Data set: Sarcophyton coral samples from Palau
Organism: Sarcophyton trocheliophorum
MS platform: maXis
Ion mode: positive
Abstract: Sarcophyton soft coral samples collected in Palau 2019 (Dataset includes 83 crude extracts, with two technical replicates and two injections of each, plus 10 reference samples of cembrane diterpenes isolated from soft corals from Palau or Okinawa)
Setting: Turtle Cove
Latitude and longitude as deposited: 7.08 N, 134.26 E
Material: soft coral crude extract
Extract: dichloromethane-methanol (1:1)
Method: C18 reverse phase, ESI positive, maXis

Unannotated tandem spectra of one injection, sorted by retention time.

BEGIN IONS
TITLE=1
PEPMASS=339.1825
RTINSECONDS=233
79.0171 13
95.0530 15
97.0307 12
107.0541 22
117.0385 13
119.0551 17
121.0720 18
135.0520 24
135.0862 14
142.0480 16
143.0598 12
145.0754 19
147.0522 12
149.0692 18
157.0736 26
169.0733 15
197.1102 19
201.1050 14
225.1419 12
265.0681 14
337.1678 15
339.1839 100
END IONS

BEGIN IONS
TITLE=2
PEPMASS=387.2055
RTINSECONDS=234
124.9913 22
285.1679 79
286.1726 10
327.1823 3
387.2052 100
END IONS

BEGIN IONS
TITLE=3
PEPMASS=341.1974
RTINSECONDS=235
105.0376 3
119.0543 4
121.0684 3
131.0573 3
133.0724 3
145.0691 2
155.0605 3
157.0779 2
159.0951 2
161.0676 4
161.1040 3
171.0910 4
173.1096 3
177.0601 2
211.1305 2
225.1429 3
227.1603 3
267.1948 3
285.2070 3
307.1444 2
339.1804 14
341.1973 100
END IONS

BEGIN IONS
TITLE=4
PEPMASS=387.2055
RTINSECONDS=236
95.0525 3
119.0553 5
124.9915 17
133.0381 2
133.0713 4
135.0518 3
137.0695 2
147.0540 2
149.0683 3
161.0701 2
285.1677 79
286.1694 6
299.1097 4
301.2074 2
312.1452 2
327.1877 3
341.1661 4
359.1812 7
377.1856 2
385.1557 3
385.1938 8
387.2055 100
END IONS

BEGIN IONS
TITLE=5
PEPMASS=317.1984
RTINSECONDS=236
81.0337 64
93.0346 73
105.0372 81
107.0530 100
119.0549 89
121.0345 57
121.0708 79
131.0564 76
133.0727 92
135.0525 62
143.0585 73
145.0739 98
147.0898 61
149.0699 85
157.0755 92
159.0914 68
161.0702 89
171.0919 82
175.0869 52
177.0671 49
183.0943 51
197.1115 50
END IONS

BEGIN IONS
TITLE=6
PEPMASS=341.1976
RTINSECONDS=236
79.0195 4
81.0355 5
93.0345 8
95.0511 5
105.0367 4
107.0526 9
121.0699 6
133.0738 5
136.8925 4
145.0733 7
147.0565 6
155.0616 4
157.0747 5
159.0917 6
161.0707 5
171.0928 8
183.0936 4
185.1099 5
197.1101 5
285.2083 5
339.1786 23
341.1960 100
END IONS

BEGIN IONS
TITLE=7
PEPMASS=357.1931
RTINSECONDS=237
105.0382 6
107.0540 4
109.0327 6
117.0383 4
119.0580 5
121.0354 5
131.0558 9
145.0737 4
147.0902 5
157.0742 4
169.0770 6
181.0756 4
183.0941 6
221.1121 4
299.1438 10
299.1972 4
327.1806 15
339.1832 7
341.1955 4
355.1767 37
355.2157 35
357.1918 100
END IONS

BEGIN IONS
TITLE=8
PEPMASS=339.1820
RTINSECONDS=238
93.0338 11
105.0396 13
107.0529 6
109.0320 7
119.0542 10
120.0592 6
121.0700 10
131.0554 9
133.0735 7
135.0522 5
137.0706 5
142.0508 6
147.0920 5
157.0745 10
159.0553 5
167.0813 5
171.0940 6
173.1104 11
185.1102 7
197.1100 6
214.1418 6
339.1808 100
END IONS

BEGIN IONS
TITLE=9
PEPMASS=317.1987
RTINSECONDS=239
93.0352 48
105.0369 100
107.0538 62
119.0546 73
121.0713 37
123.0500 35
131.0572 52
133.0719 86
143.0582 56
145.0739 72
147.0884 38
149.0689 44
157.0748 62
159.0909 63
161.0715 63
161.1068 33
169.0771 43
171.0939 42
173.1081 51
175.0882 36
185.1101 39
197.1099 31
END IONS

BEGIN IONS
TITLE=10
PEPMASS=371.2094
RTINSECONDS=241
100.9383 1
131.0565 2
133.0722 1
138.9598 1
143.0611 1
145.0724 1
147.0531 1
161.0709 1
164.9990 1
182.0660 1
193.0813 1
197.1102 1
211.1301 1
229.9048 1
247.9188 1
300.2213 1
313.9312 1
325.1288 1
333.9358 1
343.1417 1
369.1895 2
371.2101 100
END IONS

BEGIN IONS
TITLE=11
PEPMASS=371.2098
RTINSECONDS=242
107.0532 2
109.0344 1
128.0337 1
131.0592 2
133.0730 2
145.0741 2
155.0358 2
159.0888 1
171.0914 1
183.0929 2
203.1230 1
233.0591 1
243.9203 1
313.1735 1
314.9819 1
327.1449 1
339.1426 1
353.1664 2
355.1807 2
369.1581 2
369.1985 4
371.2096 100
END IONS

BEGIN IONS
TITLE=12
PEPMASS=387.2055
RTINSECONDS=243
93.0360 3
107.0525 3
119.0551 6
121.0728 2
124.9910 21
135.0518 3
151.0888 2
171.0947 3
185.1105 2
201.1044 2
285.1681 79
286.1731 12
299.1174 4
327.1893 3
341.1271 2
341.1681 3
359.1823 4
384.2409 3
385.1526 3
385.1901 5
385.2303 3
387.2056 100
END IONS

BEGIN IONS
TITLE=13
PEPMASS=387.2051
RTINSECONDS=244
105.0389 3
124.9909 24
189.0274 2
285.1683 98
286.1712 13
287.1687 2
299.1114 4
327.1813 6
341.1603 2
359.1811 2
385.1925 3
387.2050 100
END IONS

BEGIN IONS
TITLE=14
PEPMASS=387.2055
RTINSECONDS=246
93.0337 2
107.0523 1
124.9911 24
143.0570 2
145.0745 2
157.0761 2
159.0904 2
161.0701 1
285.1675 68
286.1699 6
287.1718 1
325.1658 2
327.1815 4
355.1847 1
359.1814 3
360.2115 2
385.1846 2
387.2046 100
END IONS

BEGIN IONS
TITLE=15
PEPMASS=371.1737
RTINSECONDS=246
93.0378 10
107.0543 9
119.0561 11
145.0709 11
188.0196 25
201.0672 8
202.0387 18
245.0633 8
247.9135 12
257.0625 36
297.9749 13
311.1483 14
313.9340 10
329.1605 11
339.1444 100
340.1507 10
341.1691 9
353.1590 16
355.2122 8
369.1607 14
369.1911 17
371.1748 65
END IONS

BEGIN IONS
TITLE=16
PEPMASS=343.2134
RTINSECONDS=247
93.0358 7
105.0370 8
107.0535 14
109.0339 8
119.0544 11
121.0712 9
133.0718 15
135.0879 6
143.0572 8
145.0724 12
147.0918 7
149.0692 24
157.0754 11
159.0930 9
161.0703 16
175.0882 11
187.1237 7
201.1052 7
283.1894 10
300.2199 8
341.1956 23
343.2124 100
END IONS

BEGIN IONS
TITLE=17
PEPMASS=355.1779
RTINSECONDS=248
91.0193 4
105.0369 2
107.0544 3
109.0340 2
119.0550 3
133.0724 2
137.0674 2
143.0573 2
145.0753 4
149.0678 2
150.0747 2
152.9953 2
157.0757 4
159.0902 4
177.0652 3
185.1101 2
259.0584 2
297.1720 2
328.1579 2
339.1811 5
353.1603 7
355.1774 100
END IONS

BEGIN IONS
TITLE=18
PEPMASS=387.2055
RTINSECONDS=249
124.9911 16
145.0729 2
203.0837 1
273.1026 1
273.1338 1
285.1681 49
286.1705 6
327.1845 1
339.1488 1
341.1660 2
357.1615 3
357.1909 2
370.2043 2
385.1609 5
385.1883 5
387.2051 100
END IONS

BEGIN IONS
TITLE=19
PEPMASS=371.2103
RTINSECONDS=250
110.0009 3
119.0547 2
133.0353 2
146.9845 1
147.0509 2
149.0282 2
157.0768 2
161.0699 1
189.1049 2
215.0842 1
243.1229 1
245.0585 2
251.1694 2
283.1471 1
291.1165 2
301.1519 1
325.1986 2
339.1444 2
355.1754 3
369.1554 2
369.1962 11
371.2100 100
END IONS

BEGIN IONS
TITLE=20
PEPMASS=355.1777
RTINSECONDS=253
93.0353 5
95.0515 5
105.0399 4
109.0331 7
119.0533 5
121.0376 4
121.0700 6
131.0554 5
133.0690 5
145.0744 5
159.0080 4
159.0907 4
163.0832 6
173.0691 4
175.0836 5
229.0180 5
283.1573 5
293.0411 4
339.1493 6
339.1814 5
353.1620 5
355.1776 100
END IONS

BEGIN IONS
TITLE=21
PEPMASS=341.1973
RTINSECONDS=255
107.0528 9
119.0552 19
121.0707 14
131.0572 14
135.0524 7
135.0874 8
143.0595 11
145.0744 12
149.0690 28
150.0696 9
157.0745 9
159.0930 13
161.0699 13
161.1064 7
173.1093 11
175.0870 17
185.1116 9
197.1099 9
201.1046 10
215.1242 10
339.1817 23
341.1973 100
END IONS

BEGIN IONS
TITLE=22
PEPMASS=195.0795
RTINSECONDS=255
77.0001 18
91.0191 4
95.0153 82
96.0221 5
97.9583 7
105.0123 6
107.0160 8
111.0117 4
115.9707 4
120.9981 100
123.0087 4
135.0171 12
135.0525 6
139.0120 6
149.0323 44
150.0373 4
167.0474 10
END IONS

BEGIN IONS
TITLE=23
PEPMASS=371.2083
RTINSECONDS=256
105.0360 4
107.0532 5
119.0575 5
121.0701 3
131.0538 5
143.0611 7
145.0738 6
147.0544 5
155.0589 3
169.0753 3
171.0933 5
173.0690 4
183.0991 4
207.0939 4
247.9220 3
283.1505 5
293.1324 3
341.1630 4
341.1968 4
355.1803 19
369.1949 34
371.2095 100
END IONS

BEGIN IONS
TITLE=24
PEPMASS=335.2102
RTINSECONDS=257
91.0192 17
93.0355 22
105.0374 26
107.0531 28
119.0547 20
121.0334 14
121.0713 22
131.0564 17
133.0725 20
135.0525 48
145.0737 26
147.0530 16
147.0901 25
149.0689 84
157.0748 14
159.0910 24
161.0719 31
163.0866 100
175.0871 21
193.1001 28
206.1095 15
207.1141 13
END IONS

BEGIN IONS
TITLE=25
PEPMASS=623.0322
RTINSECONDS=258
289.9286 6
331.9428 8
351.9504 6
393.9629 16
413.9697 10
415.9658 9
455.9818 15
457.9762 4
475.9907 17
477.9849 29
540.0033 80
541.0053 9
558.0149 25
623.0320 100
END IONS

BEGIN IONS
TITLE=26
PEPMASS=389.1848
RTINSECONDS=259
107.0513 14
131.0559 7
133.0723 9
144.0520 9
145.0760 9
147.0886 6
157.0752 11
175.0894 8
203.0818 8
219.0476 10
223.1317 7
259.1154 7
283.1526 9
285.1680 9
341.1617 18
342.1660 9
355.1799 7
359.1771 7
371.1767 8
386.1911 8
387.2048 100
389.1829 71
END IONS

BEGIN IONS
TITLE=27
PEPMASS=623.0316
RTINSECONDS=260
289.9278 4
331.9424 8
351.9499 5
393.9623 15
395.9583 4
413.9695 10
415.9654 11
455.9807 15
457.9791 4
475.9894 17
477.9855 29
478.9830 5
540.0034 81
541.0081 8
558.0145 27
623.0318 100
END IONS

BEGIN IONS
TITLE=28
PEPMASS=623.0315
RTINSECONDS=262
269.9221 4
289.9293 4
331.9419 8
351.9486 6
393.9629 19
413.9688 12
415.9647 9
455.9809 16
457.9753 4
475.9886 19
477.9849 32
540.0035 84
541.0069 8
558.0146 25
623.0316 100
END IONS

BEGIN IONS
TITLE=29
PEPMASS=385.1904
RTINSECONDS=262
107.0533 4
109.0344 4
119.0549 7
123.0505 4
131.0588 3
145.0729 4
159.0908 4
163.0855 4
211.1340 3
271.1137 6
273.1345 4
275.1097 4
325.2033 4
327.1789 3
341.1611 49
341.1960 94
342.2020 100
343.2064 13
355.1777 17
359.1754 4
369.1942 5
385.1881 20
END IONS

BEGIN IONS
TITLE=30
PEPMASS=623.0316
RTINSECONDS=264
289.9292 5
331.9429 8
351.9492 6
393.9635 13
413.9706 9
415.9640 10
455.9821 14
457.9771 5
475.9873 15
477.9850 30
540.0031 81
541.0062 8
558.0150 28
623.0316 100
END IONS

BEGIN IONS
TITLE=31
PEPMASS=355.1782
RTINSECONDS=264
95.0490 2
105.0364 8
109.0708 3
119.0561 5
121.0703 4
145.0734 3
148.0602 3
151.0889 2
158.9439 3
159.0939 3
165.0653 2
211.1294 2
213.0219 3
213.0640 3
237.0578 4
265.0577 3
265.0984 2
283.1615 2
325.1635 6
341.1614 2
353.1558 4
355.1773 100
END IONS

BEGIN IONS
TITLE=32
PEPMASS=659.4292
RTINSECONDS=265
339.1814 27
340.1850 14
341.1976 100
342.2003 20
343.2123 8
345.2287 9
359.2084 3
END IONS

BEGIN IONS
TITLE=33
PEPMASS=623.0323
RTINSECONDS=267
289.9298 6
331.9427 9
351.9491 6
393.9623 17
413.9691 10
415.9660 12
455.9820 17
457.9766 5
475.9888 16
477.9845 33
540.0028 80
541.0062 9
558.0153 29
623.0314 100
END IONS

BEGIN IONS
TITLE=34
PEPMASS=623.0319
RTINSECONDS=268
289.9286 5
331.9438 8
351.9504 8
393.9622 18
413.9688 12
415.9664 13
455.9827 16
457.9776 5
475.9892 18
477.9846 36
478.9793 4
540.0031 86
541.0043 9
558.0155 29
559.0207 4
623.0315 100
END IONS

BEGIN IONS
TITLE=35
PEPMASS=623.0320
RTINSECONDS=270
289.9295 4
331.9419 7
351.9507 6
393.9622 17
413.9692 10
415.9661 10
455.9810 13
457.9778 5
475.9881 17
477.9843 27
540.0037 74
541.0047 8
558.0145 24
623.0313 100
END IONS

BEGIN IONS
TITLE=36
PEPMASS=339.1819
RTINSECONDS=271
81.0342 11
91.0200 7
93.0361 11
105.0383 14
107.0537 7
109.0330 10
117.0372 6
119.0553 14
121.0697 7
131.0559 7
133.0711 8
137.0698 9
143.0547 9
145.0744 11
147.0538 6
157.0708 11
159.0900 13
161.0722 8
175.0911 8
215.1218 7
337.1707 7
339.1826 100
END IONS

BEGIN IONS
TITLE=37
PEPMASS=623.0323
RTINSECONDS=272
289.9298 5
331.9424 9
351.9496 5
353.9451 4
393.9624 13
413.9692 11
415.9659 9
455.9812 16
475.9898 15
477.9847 28
540.0041 74
541.0069 8
558.0154 24
623.0311 100
END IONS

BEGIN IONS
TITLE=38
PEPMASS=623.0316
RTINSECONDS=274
289.9298 4
331.9414 8
351.9498 5
353.9450 4
393.9623 16
413.9696 13
415.9657 8
455.9820 14
457.9780 4
475.9893 17
477.9851 30
540.0041 75
541.0051 8
558.0147 27
623.0326 100
END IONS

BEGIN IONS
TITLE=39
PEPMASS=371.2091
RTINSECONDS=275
93.0361 2
123.0885 2
131.0580 2
331.1486 2
341.1973 2
369.1938 78
371.2095 100
END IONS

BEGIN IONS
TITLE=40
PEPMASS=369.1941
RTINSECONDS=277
81.0324 5
91.0194 5
93.0371 4
107.0519 8
111.0481 4
130.9688 6
133.0736 4
137.0346 4
151.0872 5
157.0766 5
159.0895 4
161.0678 6
179.0151 4
180.0574 4
183.0491 4
190.0198 4
199.0889 4
311.1514 5
311.1831 8
331.1834 10
355.1555 7
369.1930 100
END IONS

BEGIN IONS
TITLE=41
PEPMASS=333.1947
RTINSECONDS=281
107.0539 4
109.0696 4
119.0546 4
121.0710 4
135.0525 4
137.0679 12
149.0689 16
163.0867 5
165.0659 100
166.0702 10
175.0893 8
177.0671 9
189.0693 12
190.0745 4
191.0841 7
199.0907 5
203.0848 37
204.0896 5
205.1004 7
217.1023 6
283.1536 6
301.1671 5
END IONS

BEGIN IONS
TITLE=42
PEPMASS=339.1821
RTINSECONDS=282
81.0328 6
91.0205 8
105.0367 9
109.0663 7
117.0366 10
119.0540 9
123.0503 8
131.0567 6
133.0740 15
145.0737 6
149.0695 10
156.0651 8
159.0909 28
171.0903 6
173.1080 9
183.0978 10
187.1250 6
189.1071 10
191.0834 11
201.1425 7
337.1595 11
339.1809 100
END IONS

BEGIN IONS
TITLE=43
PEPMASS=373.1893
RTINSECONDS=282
91.0200 3
93.0360 3
105.0359 5
107.0548 3
119.0527 3
121.0348 3
123.0490 3
143.0578 3
145.0738 4
147.0547 3
157.0769 4
159.0903 4
161.0694 4
173.0722 3
247.9171 4
269.1771 4
313.1378 7
315.1489 3
331.1449 7
349.1581 3
371.2081 16
373.1899 100
END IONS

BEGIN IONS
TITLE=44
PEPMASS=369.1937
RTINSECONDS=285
91.0199 3
93.0406 3
95.0534 6
105.0394 5
107.0509 3
145.0740 4
159.0896 3
161.0716 3
161.1078 5
169.0746 2
173.1076 4
175.0512 2
201.0340 3
203.0184 4
223.0407 3
309.1463 2
313.1388 3
339.1505 3
341.1601 2
343.1875 4
367.1763 2
369.1936 100
END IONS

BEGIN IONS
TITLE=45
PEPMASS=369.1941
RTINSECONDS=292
81.0324 2
91.0207 2
119.0564 3
121.0722 2
123.0802 2
124.0555 2
131.0574 2
133.0391 2
133.0725 3
159.0928 4
161.1055 2
187.0701 2
201.0299 1
211.1265 2
245.0497 2
245.0848 2
247.9183 3
265.0912 1
331.1446 2
349.1303 2
355.9509 2
369.1943 100
END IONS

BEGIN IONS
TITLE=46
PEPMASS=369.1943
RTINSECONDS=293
98.9404 2
105.0366 2
119.0562 2
121.0341 2
123.0530 2
133.0741 3
143.0564 4
145.0725 3
146.0413 1
156.0673 2
159.0886 2
171.0930 2
185.1099 2
197.0757 2
197.1113 2
201.0287 6
201.1066 2
204.0924 2
247.9160 2
272.9191 2
341.1665 2
369.1933 100
END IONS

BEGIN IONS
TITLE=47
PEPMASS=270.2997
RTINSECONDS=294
93.0357 2
102.0938 2
105.0375 4
107.0532 2
109.0708 1
121.0734 1
131.0564 2
133.0734 2
145.0754 4
159.0915 1
169.0758 2
170.0849 1
171.0939 4
173.1087 2
183.0959 1
184.1841 3
185.1104 1
186.1984 26
187.2039 5
199.1268 2
213.1437 2
270.2997 100
END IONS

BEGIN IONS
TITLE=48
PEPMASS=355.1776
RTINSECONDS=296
91.0196 9
105.0358 7
107.0536 11
109.0326 5
119.0552 7
123.0866 6
131.0605 11
143.0576 10
145.0767 8
157.0767 9
159.0917 6
169.0749 7
173.0314 5
183.0942 6
191.0809 5
201.1061 5
220.1037 5
230.1205 5
243.1575 6
353.1577 10
353.1974 10
355.1760 100
END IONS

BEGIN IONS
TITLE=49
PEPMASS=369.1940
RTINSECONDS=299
93.0361 2
109.0671 1
119.0574 1
121.0718 1
131.0581 2
134.0757 2
135.0887 2
143.0545 2
145.0742 2
147.0893 2
157.0747 2
161.0744 2
163.0890 2
173.1063 2
181.0817 1
187.1369 1
189.1429 1
197.1104 2
229.0606 1
257.0693 1
309.1652 2
369.1939 100
END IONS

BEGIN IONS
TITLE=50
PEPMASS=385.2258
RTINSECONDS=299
105.0378 12
107.0518 12
119.0545 8
131.0547 16
143.0561 7
145.0730 8
159.0909 16
161.1083 14
169.0760 9
181.9652 12
183.0936 7
187.1243 8
197.1107 7
221.0703 7
323.1858 7
325.2017 100
326.2039 11
327.2135 8
341.1666 31
359.1781 20
383.2079 28
385.2276 58
END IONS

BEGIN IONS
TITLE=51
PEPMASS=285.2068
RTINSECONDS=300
81.0330 36
93.0353 47
105.0372 93
107.0535 62
119.0553 81
121.0704 47
131.0568 56
133.0725 78
143.0582 39
145.0742 68
147.0900 74
157.0752 50
159.0909 100
169.0768 50
171.0934 53
173.1085 41
175.1240 36
185.1101 50
197.1120 37
211.1279 40
227.1586 38
285.2075 71
END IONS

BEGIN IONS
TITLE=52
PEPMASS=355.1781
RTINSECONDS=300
117.0418 4
119.0539 6
124.9608 4
131.0570 7
133.0707 6
135.0862 4
143.0583 4
147.0557 6
147.0894 5
149.0680 7
157.0715 7
159.0908 9
161.0696 5
195.0943 5
213.1423 4
283.1165 5
310.1779 4
313.1643 4
317.1999 4
339.1498 5
353.1638 5
355.1763 100
END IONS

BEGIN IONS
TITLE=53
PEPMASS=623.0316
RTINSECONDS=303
289.9294 5
290.9129 4
325.2008 4
331.9431 7
351.9503 6
373.9544 4
393.9625 18
413.9713 11
415.9655 10
455.9808 15
457.9774 5
475.9883 14
477.9852 31
540.0032 80
541.0069 10
558.0150 25
623.0314 100
END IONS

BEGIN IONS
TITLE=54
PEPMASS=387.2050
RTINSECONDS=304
107.0536 9
119.0549 21
143.0613 8
145.0741 17
147.0895 8
157.0768 12
169.0778 15
171.0934 12
183.0928 10
185.1117 14
199.1247 9
211.1247 9
225.1462 26
243.1552 9
253.1777 23
325.2041 8
327.2193 8
341.1679 20
348.2391 7
359.1816 14
385.2262 23
387.2051 100
END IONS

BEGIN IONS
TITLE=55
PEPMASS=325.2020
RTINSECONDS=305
91.0205 8
93.0371 11
105.0373 8
119.0545 13
121.0718 6
123.0831 5
131.0535 8
133.0725 16
137.0316 8
143.0579 13
145.0733 11
147.0906 7
157.0749 9
159.0890 13
171.0746 6
171.0916 12
173.1071 9
183.0953 11
194.9274 6
197.1111 6
284.2242 6
325.2002 100
END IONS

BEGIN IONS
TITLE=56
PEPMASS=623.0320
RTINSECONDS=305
289.9277 4
290.9132 4
325.2021 12
331.9425 8
351.9509 6
353.9463 4
393.9609 15
413.9707 10
415.9662 9
455.9819 13
457.9772 4
475.9892 15
477.9853 31
540.0032 76
541.0049 8
558.0134 25
623.0322 100
END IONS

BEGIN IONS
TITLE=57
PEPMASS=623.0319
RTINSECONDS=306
269.9207 4
289.9275 5
331.9419 10
351.9515 7
353.9464 4
393.9613 17
413.9696 14
415.9637 9
455.9815 15
457.9810 5
475.9892 20
477.9856 31
478.9833 4
540.0035 86
541.0078 8
558.0156 28
623.0315 100
END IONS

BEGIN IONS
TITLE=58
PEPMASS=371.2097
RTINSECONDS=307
84.9236 3
100.9361 3
117.0423 3
129.0419 3
131.0545 4
157.0724 3
159.0923 3
162.8957 3
163.9561 3
165.1047 3
223.0443 3
227.0800 3
231.0674 3
243.0369 4
265.0618 3
307.0670 3
311.1440 3
311.1805 6
329.1634 3
341.1656 3
369.1942 35
371.2100 100
END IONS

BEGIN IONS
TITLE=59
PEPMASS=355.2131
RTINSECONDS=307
93.0353 10
95.0518 12
121.0719 24
129.0413 9
133.0725 16
137.0680 10
141.0448 13
147.0540 11
148.0575 9
149.0696 10
157.0733 9
159.0935 23
161.0717 10
163.0885 11
169.0758 14
183.0931 19
202.0882 10
213.1056 9
214.1113 9
280.1591 9
353.1549 10
355.2142 100
END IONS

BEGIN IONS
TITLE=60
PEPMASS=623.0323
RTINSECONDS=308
289.9276 5
331.9442 7
351.9503 7
353.9460 4
393.9630 19
413.9692 11
415.9643 9
455.9817 16
457.9809 4
475.9887 16
477.9856 29
540.0036 79
541.0062 10
558.0148 23
623.0317 100
END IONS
